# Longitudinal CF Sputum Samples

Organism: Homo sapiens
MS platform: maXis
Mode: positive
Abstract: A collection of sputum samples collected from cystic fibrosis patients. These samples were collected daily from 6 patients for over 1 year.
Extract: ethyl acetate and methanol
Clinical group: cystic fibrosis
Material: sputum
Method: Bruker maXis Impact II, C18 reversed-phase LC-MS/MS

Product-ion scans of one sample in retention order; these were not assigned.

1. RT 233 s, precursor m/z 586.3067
# m/z	Relative intensity %
243.1693	100
244.1740	12
245.0746	11
229.1525	5
120.0790	4
344.1432	4
228.1332	3
342.2027	3
586.3066	3
263.1388	3
358.1625	3
187.1079	3
340.1512	2
244.1089	2
183.1507	2
245.1799	2
197.1284	2
456.2424	2

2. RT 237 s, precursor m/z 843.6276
# m/z	Relative intensity %
843.6265	100
643.2513	12
572.2175	11
841.4713	10
215.1376	8
501.1826	7
229.1523	6
644.2703	6
840.3763	5
473.2389	5
608.2527	5
841.3777	4
774.3561	4
388.0996	4
427.2547	4
473.1832	4
245.1835	4
711.2880	4

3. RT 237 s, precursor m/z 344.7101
# m/z	Relative intensity %
120.0811	100
299.2178	99
215.1394	52
327.2137	38
173.1270	32
197.1028	28
110.0715	22
326.2313	20
159.0842	19
129.1049	18
282.1922	17
300.2180	15
214.1329	15
115.0853	13
201.0882	13
328.2083	12
157.1053	12
170.1104	11

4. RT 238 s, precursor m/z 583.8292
# m/z	Relative intensity %
526.2956	100
229.1546	97
189.1225	73
200.1019	73
325.1857	60
413.2134	59
212.1021	49
453.2473	46
136.0767	43
215.1359	42
120.0791	40
317.1801	37
581.3318	36
438.2375	34
230.1581	33
524.2785	33
342.2074	32
229.1173	32

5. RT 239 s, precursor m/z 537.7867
# m/z	Relative intensity %
201.1214	100
263.1376	26
229.1185	26
215.1384	22
173.1303	15
260.1091	13
229.1538	13
120.0792	13
197.1295	11
528.7811	11
245.1313	10
233.1676	9
211.1447	9
202.1206	9
146.1163	8
331.2314	8
230.1197	7
529.2863	7

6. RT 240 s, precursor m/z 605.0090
# m/z	Relative intensity %
605.0052	100
602.3472	34
489.2605	31
229.1579	28
603.3421	27
215.1414	27
129.1006	24
279.1698	24
330.1326	24
120.0795	24
86.0976	23
263.1381	21
159.0919	20
228.1337	19
557.2970	19
187.1432	17
136.0743	17
183.1510	17

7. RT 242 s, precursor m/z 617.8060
# m/z	Relative intensity %
230.0761	100
243.1316	90
343.1612	50
615.3514	44
215.1369	37
202.0810	31
244.1354	27
201.0850	26
615.4018	23
374.2257	23
356.2188	23
358.1584	22
86.0960	22
187.0706	21
226.1554	20
258.1104	18
229.1559	17
485.2620	17

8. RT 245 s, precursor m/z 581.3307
# m/z	Relative intensity %
581.3326	100
129.1025	33
229.1536	32
215.1370	25
233.1495	24
120.0813	22
247.1425	19
491.7259	18
579.7474	16
504.2852	16
86.0962	16
243.1385	15
201.1233	14
187.1454	14
350.1485	14
186.1225	14
166.0875	13
132.1056	13

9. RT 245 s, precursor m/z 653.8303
# m/z	Relative intensity %
348.1216	100
205.1015	100
653.8308	69
229.1515	63
215.1358	50
120.0809	45
233.0932	45
424.2573	44
279.1319	34
650.3751	26
157.0957	25
425.2691	24
279.1768	20
555.2938	20
263.1353	19
461.1980	19
277.1545	19
229.1133	19

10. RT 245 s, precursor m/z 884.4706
# m/z	Relative intensity %
642.3456	100
884.4670	82
739.3604	60
640.2875	44
398.1638	36
497.2329	31
643.3517	27
622.2797	20
721.3476	18
740.3604	16
625.3116	14
882.4778	12
881.6226	12
644.3524	12
228.1370	11
229.1536	11
472.2882	11
287.1318	11

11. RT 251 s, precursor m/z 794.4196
# m/z	Relative intensity %
794.4315	100
790.4377	70
792.4165	35
229.1526	33
376.1841	32
659.3528	26
791.4312	26
791.3882	24
645.2825	20
289.1901	19
727.8851	18
791.9518	18
728.3750	18
776.3831	17
660.3517	16
662.3127	15
564.2877	15
505.2326	15

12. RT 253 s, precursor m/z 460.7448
# m/z	Relative intensity %
120.0820	100
230.0750	49
86.0980	46
202.0803	38
431.2585	36
201.1234	28
284.1230	27
185.1268	26
343.1684	26
213.0490	24
166.0827	23
184.0687	20
362.2098	20
328.1492	20
183.1118	18
136.0746	18
420.1599	18
337.1715	17

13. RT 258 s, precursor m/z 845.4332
# m/z	Relative intensity %
845.4324	100
843.6276	44
415.2554	36
843.3765	34
843.1193	26
843.8743	23
842.9404	19
562.3179	9
842.4397	8
615.2784	7
778.3926	7
705.2784	7
842.8547	6
731.3600	6
416.2562	6
397.2489	4
229.1489	4
347.1709	4

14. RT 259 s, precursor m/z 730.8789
# m/z	Relative intensity %
504.2803	100
187.1432	33
263.1370	31
730.8787	22
226.1160	21
215.1393	21
339.2019	20
505.2855	18
567.3160	16
415.2501	15
259.1028	14
202.0842	12
727.7122	12
728.3972	11
372.1858	11
454.2307	9
728.0482	9
571.3448	9

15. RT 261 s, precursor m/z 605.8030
# m/z	Relative intensity %
120.0797	100
263.1392	76
313.1559	52
249.1233	50
86.0970	49
591.3472	46
428.2895	42
229.1542	41
166.0858	38
136.0756	36
345.1371	29
215.1407	27
287.1400	24
263.1075	23
201.1222	23
121.0831	23
487.2202	22
328.2032	21

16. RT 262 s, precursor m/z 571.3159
# m/z	Relative intensity %
571.3232	100
129.1028	69
229.1537	63
120.0823	62
362.2067	62
215.1340	45
340.2575	45
227.1733	43
191.1139	41
265.1522	39
423.2591	36
199.1734	34
371.2279	32
159.0890	31
183.1465	31
86.0960	30
258.1446	30
201.1253	29

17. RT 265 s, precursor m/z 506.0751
# m/z	Relative intensity %
187.1439	100
215.1387	100
227.1749	63
229.1556	56
199.1810	47
272.1586	45
120.0821	40
382.2480	35
226.1556	35
240.1338	33
263.1375	30
129.1006	28
438.2394	28
213.1624	28
260.1923	28
242.1873	27
229.1168	27
429.2461	26

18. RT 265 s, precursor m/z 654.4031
# m/z	Relative intensity %
342.2012	100
229.1171	45
441.2667	34
434.2640	20
201.1209	19
229.1559	17
341.2178	15
263.1379	14
343.2042	13
570.3566	13
120.0838	11
228.1325	11
304.1622	9
129.1018	9
483.8086	9
314.2175	8
440.2843	8
539.2557	8

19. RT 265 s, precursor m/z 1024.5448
# m/z	Relative intensity %
1024.5437	100
1021.5380	5
819.3633	4
570.3015	3
159.0895	3
458.2536	3
825.1066	3
86.0944	3
936.0413	3
352.1670	2
832.4190	2
229.1509	2
632.3253	2
1022.5562	2
698.3322	2
204.0963	2
799.7593	2
710.3566	2

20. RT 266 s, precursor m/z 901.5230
# m/z	Relative intensity %
901.5231	100
528.3015	65
415.2163	58
641.3860	54
770.4252	38
529.3027	29
657.3413	16
642.3911	14
752.4174	13
416.2245	13
500.3068	12
510.2914	11
613.3876	11
302.1284	10
397.2117	10
268.1649	9
387.2264	9
771.4298	9

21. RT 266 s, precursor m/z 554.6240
# m/z	Relative intensity %
276.1328	100
230.0754	78
120.0797	48
389.2144	41
202.0814	39
343.1585	39
279.1690	38
522.2986	35
165.1029	30
277.1303	26
201.1199	24
129.1011	23
248.1394	21
446.2732	20
184.0696	20
185.0573	17
281.1100	16
110.0698	16

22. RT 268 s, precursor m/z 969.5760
# m/z	Relative intensity %
969.5748	100
547.2883	68
743.4086	34
548.2888	23
744.4065	13
967.4922	7
966.4986	7
423.2921	6
738.4489	6
365.2154	6
549.2850	6
169.1326	5
324.2242	5
197.1264	5
591.3836	4
227.1744	4
852.4960	4
745.4066	4

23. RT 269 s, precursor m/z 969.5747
# m/z	Relative intensity %
547.2859	100
969.5746	94
743.4070	55
548.2878	36
744.4066	23
966.5046	10
197.1303	7
423.2926	7
967.5079	7
316.1639	7
745.4147	7
365.2163	6
643.2537	6
169.1325	6
549.2892	5
756.3380	5
431.2140	5
572.2117	4

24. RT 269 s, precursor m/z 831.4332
# m/z	Relative intensity %
831.4340	100
829.3597	21
663.2688	19
664.2788	17
592.2406	17
729.3853	16
432.2245	16
356.2216	14
229.1549	13
828.3496	12
116.0713	12
215.1334	11
829.4678	11
828.4601	11
730.3859	11
828.9558	10
827.9521	10
718.3138	10

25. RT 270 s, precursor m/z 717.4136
# m/z	Relative intensity %
717.4148	100
359.1750	33
358.2185	29
472.2583	29
571.3233	24
600.3387	19
229.1542	16
471.2971	13
473.2999	13
356.2162	12
572.3450	12
247.1243	11
360.1721	11
246.0890	10
360.2133	10
201.1233	10
263.1377	9
159.0902	8

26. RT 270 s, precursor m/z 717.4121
# m/z	Relative intensity %
717.4139	100
571.3282	82
359.1736	63
472.2593	56
229.1552	34
358.2143	33
246.0894	30
471.2932	19
455.2294	17
600.3437	16
360.2120	16
473.2592	16
572.3367	14
245.1287	14
715.3938	12
440.2873	12
341.2101	12
247.1292	11

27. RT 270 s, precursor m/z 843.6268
# m/z	Relative intensity %
843.6335	100
841.4241	44
841.9231	15
584.3432	11
713.4010	11
839.4582	11
247.1111	10
695.3985	10
677.2773	10
680.3761	10
841.3188	10
562.3155	9
599.3716	9
836.3819	9
512.2902	9
437.1884	9
840.4592	9
660.2141	9

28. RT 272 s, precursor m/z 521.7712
# m/z	Relative intensity %
120.0804	100
263.1374	53
217.1366	20
512.7640	18
267.1353	16
245.1320	15
279.1697	12
264.1398	11
417.2585	10
215.1199	10
136.0788	9
129.0996	8
513.2638	8
251.1214	7
253.1636	7
121.0825	7
360.1534	6
270.1884	6

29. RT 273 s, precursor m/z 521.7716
# m/z	Relative intensity %
120.0801	100
263.1390	34
245.1290	17
417.2605	16
267.1327	13
279.1696	13
217.1359	12
512.7670	12
249.1239	10
389.2633	7
418.2686	7
121.0830	6
513.2729	6
225.1676	5
166.0870	4
270.1940	4
136.0753	4
213.0869	4

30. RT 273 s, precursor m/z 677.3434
# m/z	Relative intensity %
120.0802	100
349.1496	82
677.3479	63
564.3120	59
675.1011	47
669.3309	46
229.1518	38
429.2718	37
539.2919	37
674.9009	33
331.1363	32
230.1678	28
341.2151	27
595.8410	27
539.8041	26
448.2232	25
263.1402	23
675.2961	23
